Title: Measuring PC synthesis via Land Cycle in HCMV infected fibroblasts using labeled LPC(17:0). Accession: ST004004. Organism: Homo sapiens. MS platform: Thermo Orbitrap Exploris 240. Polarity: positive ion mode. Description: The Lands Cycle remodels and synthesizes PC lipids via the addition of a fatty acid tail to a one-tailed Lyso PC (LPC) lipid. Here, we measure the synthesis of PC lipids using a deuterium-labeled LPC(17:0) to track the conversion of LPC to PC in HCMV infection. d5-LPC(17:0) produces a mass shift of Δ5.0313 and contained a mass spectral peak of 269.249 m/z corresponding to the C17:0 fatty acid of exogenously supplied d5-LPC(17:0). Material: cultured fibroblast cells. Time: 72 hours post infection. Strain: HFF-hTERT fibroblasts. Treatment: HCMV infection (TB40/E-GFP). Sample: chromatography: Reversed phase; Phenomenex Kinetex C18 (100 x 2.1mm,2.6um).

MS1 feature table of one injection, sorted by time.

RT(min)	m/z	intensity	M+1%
12.46	355.0699	5.0e4	-
12.47	976.9163	1.3e5	-
12.47	940.8317	1.1e5	71
12.47	1052.8633	1.1e5	63
12.47	969.7721	8.7e4	-
12.47	911.7453	4.2e4	-
12.49	907.2585	8.7e4	69
12.49	1794.4844	6.4e4	139
12.49	882.7894	4.2e4	-
12.50	998.9097	9.4e4	-
12.50	661.4925	4.7e4	-
12.51	974.9104	3.8e5	69
12.51	895.7716	1.6e5	-
12.51	968.7689	1.4e5	-
12.51	973.7240	6.4e4	87
12.53	854.7738	4.6e5	66
12.53	775.6354	3.1e5	55
12.53	675.6046	2.3e5	-
12.53	791.6092	9.4e4	-
12.53	670.6496	9.2e4	-
12.53	840.7582	6.5e4	-
12.53	288.9219	5.3e4	-
12.53	812.7271	5.2e4	-
12.54	922.8785	5.0e5	60
12.54	1012.9256	3.7e5	73
12.54	894.8471	3.3e5	61
12.54	933.7867	2.1e5	59
12.54	873.7295	1.7e5	70
12.54	999.9130	8.8e4	-
12.55	682.6491	4.2e5	42
12.55	766.7430	3.9e5	62
12.55	579.5343	7.3e4	-
12.55	548.3581	5.2e4	-
12.55	551.5033	4.8e4	-
12.58	675.5078	4.4e4	-
12.58	949.7611	4.2e4	82
12.60	790.7427	2.5e5	56
12.60	741.5940	2.4e5	48
12.60	762.7113	2.0e5	45
12.60	978.8474	1.3e5	61
12.60	1317.1154	1.2e5	89
12.60	1000.9256	1.1e5	65
12.60	747.6753	8.0e4	-
12.60	751.5611	5.7e4	-
12.60	776.7269	5.3e4	-
12.60	835.2376	4.6e4	-
12.60	1402.2127	4.5e4	-
12.60	486.3020	4.4e4	-
12.60	1054.8710	4.3e4	-
12.61	916.8316	1.8e5	79
12.61	517.2194	5.0e4	-
12.61	1293.8662	5.0e4	-
12.62	951.7589	8.3e4	-
12.62	665.5693	4.9e4	-
12.62	967.8505	4.7e4	-
12.62	756.6978	4.5e4	-
12.64	899.7451	3.3e5	74
12.64	902.7281	7.2e4	-
12.64	577.5188	5.7e4	-
12.64	379.1306	4.8e4	-
12.66	708.6648	1.3e5	-
12.66	792.7585	9.3e4	56
12.66	1319.1272	9.1e4	74
12.66	417.1439	4.6e4	-
12.66	396.3471	4.4e4	-
12.66	399.3379	4.3e4	-
12.66	482.4285	4.3e4	-
12.66	394.1780	4.2e4	-
12.68	1038.9411	1.9e5	65
12.68	713.6203	7.8e4	-
12.68	959.8027	7.7e4	55
12.68	1510.4157	5.4e4	-
12.69	954.8474	3.3e5	64
12.69	429.1455	8.4e4	-
12.69	543.4296	4.2e4	-
12.71	746.6805	4.9e5	51
12.71	946.8786	4.6e5	67
12.71	830.7741	3.3e5	53
12.71	925.7605	2.6e5	59
12.71	751.6354	2.2e5	46
12.71	1065.8817	1.1e5	56
12.71	1562.4043	1.1e5	-
12.71	943.7684	1.0e5	113
12.71	1873.5017	1.0e5	-
12.71	1869.5043	9.5e4	171
12.71	767.6094	7.9e4	-
12.71	605.5501	7.0e4	-
12.71	435.3217	5.7e4	-
12.71	977.7745	5.4e4	-
12.71	1368.1346	4.6e4	-
12.71	788.7271	4.6e4	-
12.72	1323.2657	4.9e5	97
12.72	740.7274	3.5e5	58
12.72	691.5783	3.4e5	47
12.72	712.6960	2.7e5	66
12.72	1407.3595	2.0e5	101
12.72	1981.8393	1.6e5	66
12.72	1344.1953	9.2e4	120
12.72	908.8784	8.8e4	-
12.72	726.7116	8.7e4	-
12.72	743.5918	6.7e4	-
12.72	447.3468	4.4e4	-
12.72	603.5345	4.3e4	-
12.72	835.2373	4.2e4	-
12.73	752.7271	1.3e5	48
12.73	810.7894	6.5e4	-
12.73	906.2580	5.1e4	78
12.75	871.7716	5.9e4	-
12.76	866.8158	2.9e5	55
12.76	1354.2371	2.3e5	100
12.76	950.9104	1.3e5	88
12.76	1349.2814	1.1e5	103
12.76	228.2321	4.7e4	-
12.77	738.7116	2.3e5	59
12.77	935.8023	2.2e5	-
12.77	723.6755	8.7e4	-
12.77	778.7429	7.0e4	-
12.77	951.7765	5.8e4	-
12.79	717.5940	3.6e5	45
12.79	766.7427	2.5e5	56
12.79	1380.2526	2.2e5	97
12.79	1375.2965	9.7e4	127
12.79	786.5993	8.9e4	-
12.79	1091.8972	5.4e4	-
12.79	452.3218	4.3e4	-
12.80	769.6072	6.4e4	-
12.80	1026.9409	4.5e4	-
12.81	1014.9412	4.4e5	73
12.81	734.6803	1.4e5	54
12.81	942.8474	1.4e5	-
12.81	936.8056	1.2e5	42
12.81	836.8054	1.1e5	-
12.81	818.7737	1.0e5	69
12.81	920.8988	1.0e5	45
12.81	841.7607	6.7e4	-
12.83	892.8316	3.4e5	61
12.83	976.9260	2.2e5	74
12.83	739.6359	8.0e4	-
12.83	970.7843	4.4e4	-
12.84	772.6958	5.1e5	55
12.84	856.7893	3.2e5	75
12.84	777.6511	2.6e5	67
12.84	897.7880	6.1e4	-
12.86	793.6251	6.6e4	-
12.86	842.7726	5.6e4	70
12.87	689.6203	8.9e4	51
12.87	946.9147	5.1e4	-
12.87	593.4658	4.4e4	-
12.88	980.7771	7.9e4	-
12.88	969.8663	4.9e4	-
12.88	862.8212	4.8e4	-
12.88	863.8244	4.4e4	-
12.90	918.8471	1.8e5	76
12.90	981.2771	1.6e5	81
12.90	743.6097	1.1e5	61
12.90	1944.5212	5.9e4	124
12.91	792.7585	9.6e4	65
12.91	1002.9412	8.4e4	85
12.92	764.7273	7.7e4	63
12.92	677.6202	7.4e4	-
12.92	661.4924	4.2e4	-
12.94	957.8664	3.3e5	-
12.94	1345.1467	1.9e5	-
12.94	1040.9567	1.7e5	-
12.94	1027.9449	4.7e4	-
12.94	1352.1145	4.4e4	-
12.94	532.4479	4.4e4	-
12.94	980.2768	4.3e4	-
12.95	885.7869	4.8e5	48
12.95	950.9102	2.3e5	82
12.95	922.8784	1.5e5	70
12.95	901.7609	1.1e5	49
12.97	798.7113	1.5e5	54
12.97	961.8184	9.8e4	80
12.97	803.6669	5.2e4	-
12.98	882.8057	5.5e4	85
12.99	956.8630	4.6e5	-
12.99	1041.9605	1.6e5	33
12.99	1429.2397	6.8e4	90
12.99	1350.1019	5.2e4	-
12.99	1349.1699	4.7e4	-
13.01	1346.1501	1.6e5	90
13.01	944.8632	1.5e5	-
13.01	794.7743	1.3e5	61
13.01	710.6805	1.2e5	53
13.02	715.6358	1.5e5	61
13.03	911.8023	4.8e5	71
13.03	976.9256	2.5e5	78
13.03	948.8945	1.8e5	65
13.03	1348.1653	1.2e5	-
13.03	927.7765	1.1e5	64
13.05	769.6250	2.1e5	70
13.05	818.7740	1.8e5	84
13.05	790.7427	1.5e5	62
13.05	804.7584	5.7e4	43
13.05	457.1364	4.1e4	-
13.06	1066.9731	5.5e4	71
13.08	1017.7862	1.1e5	133
13.08	509.2121	4.5e4	-
13.09	443.1847	4.6e4	-
13.12	1016.9569	5.1e5	70
13.12	937.8183	2.1e5	74
13.12	1002.9411	1.2e5	56
13.12	736.6962	5.2e4	-
13.12	838.7848	4.7e4	-
13.12	741.6516	4.3e4	-
13.14	968.8420	8.3e4	68
13.14	838.8210	7.1e4	-
13.14	843.7763	4.6e4	-
13.16	779.6669	2.2e5	59
13.16	970.8786	1.1e5	-
13.16	894.8472	1.0e5	72
13.16	922.9147	8.5e4	92
13.16	978.9407	8.1e4	50
13.16	844.7905	6.7e4	72
13.16	1371.1624	5.9e4	-
13.16	1052.9363	5.0e4	-
13.17	774.7115	4.1e5	59
13.17	858.8049	3.3e5	67
13.17	795.6410	4.7e4	-
13.17	835.2375	4.7e4	-
13.18	782.7742	2.3e5	55
13.18	698.6803	1.2e5	54
13.18	1029.9602	4.9e4	-
13.20	703.6359	4.3e5	51
13.21	994.8575	2.0e5	67
13.21	963.8342	9.3e4	74
13.21	864.8365	5.7e4	75
13.21	999.8130	5.2e4	64
13.23	1042.9726	2.2e5	80
13.23	920.8629	1.1e5	73
13.23	894.8258	1.1e5	55
13.23	1078.9518	1.1e5	78
13.23	948.9304	9.3e4	49
13.23	1457.2711	7.0e4	137
13.23	1004.9542	5.6e4	-
13.23	1008.8939	5.2e4	-
13.23	1028.9567	5.1e4	-
13.24	1373.1780	2.1e5	90
13.24	794.7740	1.6e5	68
13.24	766.7427	1.1e5	60
13.24	1054.2955	9.1e4	133
13.24	1378.1338	6.4e4	70
13.24	780.7585	4.6e4	-
13.25	745.6255	1.7e5	44
13.25	762.7115	1.2e5	64
13.25	767.6673	7.6e4	-
13.27	800.7271	1.0e5	56
13.27	846.8050	7.6e4	-
13.27	884.8204	7.1e4	-
13.27	1460.2890	6.1e4	-
13.27	955.8508	4.7e4	-
13.31	920.8416	1.0e5	57
13.31	1004.9355	5.2e4	-
13.31	1030.9726	5.0e4	-
13.32	970.8573	1.2e5	74
13.32	1376.1966	1.1e5	56
13.32	1054.9513	9.8e4	61
13.35	834.8053	4.9e5	67
13.35	913.8181	2.3e5	59
13.35	771.6409	1.0e5	61
13.35	820.7897	1.0e5	56
13.35	1068.9886	7.9e4	98
13.35	792.7586	7.6e4	64
13.36	1375.1905	1.6e5	-
13.36	978.9411	1.2e5	96
13.36	996.8735	8.6e4	78
13.36	950.9099	8.4e4	76
13.36	1459.2828	6.0e4	-
13.36	1056.9888	4.1e4	-
13.38	1080.9675	5.8e4	-
13.38	906.2579	5.1e4	-
13.38	532.4480	4.6e4	-
13.39	910.8357	7.6e4	86
13.39	579.2715	5.1e4	-
13.39	1380.1463	4.5e4	-
13.39	1030.9511	4.4e4	-
13.40	826.7427	1.5e5	58
13.40	831.6980	6.4e4	-
13.40	447.3468	4.6e4	-
13.40	946.8576	4.6e4	-
13.42	1018.9724	3.4e5	72
13.42	1004.9569	8.1e4	66
13.42	976.9261	5.8e4	-
13.43	939.8341	1.4e5	61
13.43	1091.3065	5.6e4	185
13.43	979.8513	4.3e4	-
13.45	355.0699	4.8e4	-
13.45	626.2331	4.4e4	-
13.45	429.0887	4.2e4	-
13.46	743.6673	1.1e5	52
13.47	738.7118	1.0e5	51
13.47	822.8054	1.0e5	50
13.49	1044.9882	3.6e5	83
13.49	369.3515	3.3e5	-
13.49	797.6564	2.3e5	61
13.49	846.8050	1.8e5	67
13.49	965.8497	1.7e5	60
13.49	818.7740	1.2e5	65
13.49	803.7380	8.7e4	79
13.49	832.7895	5.3e4	-
13.49	858.8051	4.6e4	-
13.49	594.3594	4.1e4	-
13.50	1030.9726	7.4e4	80
13.51	1002.9411	4.6e4	95
13.53	699.6494	4.4e4	-
13.53	1057.9927	4.2e4	-
13.54	764.7272	6.3e4	-
13.56	991.8650	1.1e5	47
13.56	1010.9095	4.6e4	95
13.57	986.9102	4.5e5	73
13.57	1071.0042	1.9e5	74
13.57	848.8209	5.0e4	-
13.58	1401.2092	1.4e5	-
13.58	896.8413	1.0e5	69
13.58	802.7427	8.0e4	-
13.58	972.8732	6.2e4	92
13.58	1128.3157	6.0e4	184
13.58	1485.3029	5.7e4	-
13.58	1056.9669	5.1e4	67
13.60	948.8943	9.6e4	62
13.60	1406.1638	5.4e4	81
13.61	886.8362	6.6e4	-
13.64	922.8570	4.0e5	65
13.64	1006.9513	1.9e5	87
13.64	810.8058	1.6e5	83
13.64	927.8123	1.1e5	44
13.64	726.7119	8.3e4	-
13.64	1012.9250	6.1e4	-
13.64	212.2009	4.1e4	-
13.65	731.6672	2.3e5	54
13.65	1486.3062	6.4e4	-
13.65	1097.0198	4.6e4	-
13.65	786.6005	4.1e4	-
13.66	974.9103	1.2e5	58
13.66	1059.0044	5.6e4	93
13.68	1402.2127	1.5e5	99
13.68	649.5915	5.2e4	-
13.68	766.7427	4.9e4	-
13.69	822.8053	5.0e5	65
13.69	773.6564	4.3e5	64
13.69	948.8732	3.9e5	67
13.69	794.7739	3.9e5	52
13.69	1492.3773	2.8e5	119
13.69	1032.9667	2.1e5	73
13.69	779.7372	2.0e5	-
13.69	808.7895	1.2e5	71
13.69	1487.4217	1.2e5	-
13.69	834.8050	1.0e5	82
13.69	953.8287	1.0e5	52
13.69	1489.4282	9.7e4	-
13.69	828.7582	8.1e4	69
13.69	825.6699	7.9e4	-
13.69	1147.9595	7.8e4	96
13.69	990.9570	7.0e4	-
13.71	1487.3145	7.2e4	69
13.71	842.6598	4.9e4	-
13.71	1013.9278	4.8e4	-
13.71	998.8889	4.4e4	76
13.71	1000.9255	4.4e4	-
13.71	756.6977	4.3e4	-
13.72	1165.8236	1.1e5	111
13.72	394.3470	4.2e4	-
13.75	936.8938	2.8e5	61
13.75	1020.9882	1.8e5	84
13.75	848.8208	7.6e4	-
13.75	941.8498	5.8e4	-
13.76	439.1885	4.4e4	-
13.77	783.6981	4.4e5	62
13.77	820.7897	7.1e4	59
13.79	862.8362	4.9e5	60
13.79	799.6718	9.5e4	55
13.79	849.8241	6.7e4	-
13.79	974.8888	6.3e4	84
13.80	1047.0037	4.3e5	84
13.80	967.8660	1.4e5	83
13.80	1032.9880	9.4e4	71
13.80	1004.9569	7.0e4	60
13.80	979.8494	5.8e4	-
13.82	854.7736	2.2e5	58
13.82	938.8668	1.5e5	75
13.82	859.7288	1.0e5	88
13.82	909.8659	5.3e4	-
13.83	470.2230	4.2e4	-
13.86	1073.0201	3.8e5	79
13.86	993.8807	1.6e5	75
13.86	1430.2439	8.1e4	-
13.86	1030.9724	5.9e4	-
13.87	1203.3337	1.6e5	128
13.87	1059.0041	8.6e4	67
13.87	461.3090	4.7e4	-
13.90	766.7428	2.9e5	51
13.90	771.6981	2.4e5	67
13.90	850.8363	2.1e5	75
13.90	809.7138	6.1e4	69
13.90	888.8516	5.4e4	76
13.91	1099.0356	1.4e5	59
13.91	804.7583	9.7e4	63
13.91	1000.9048	5.3e4	74
13.91	1020.9001	4.1e4	-
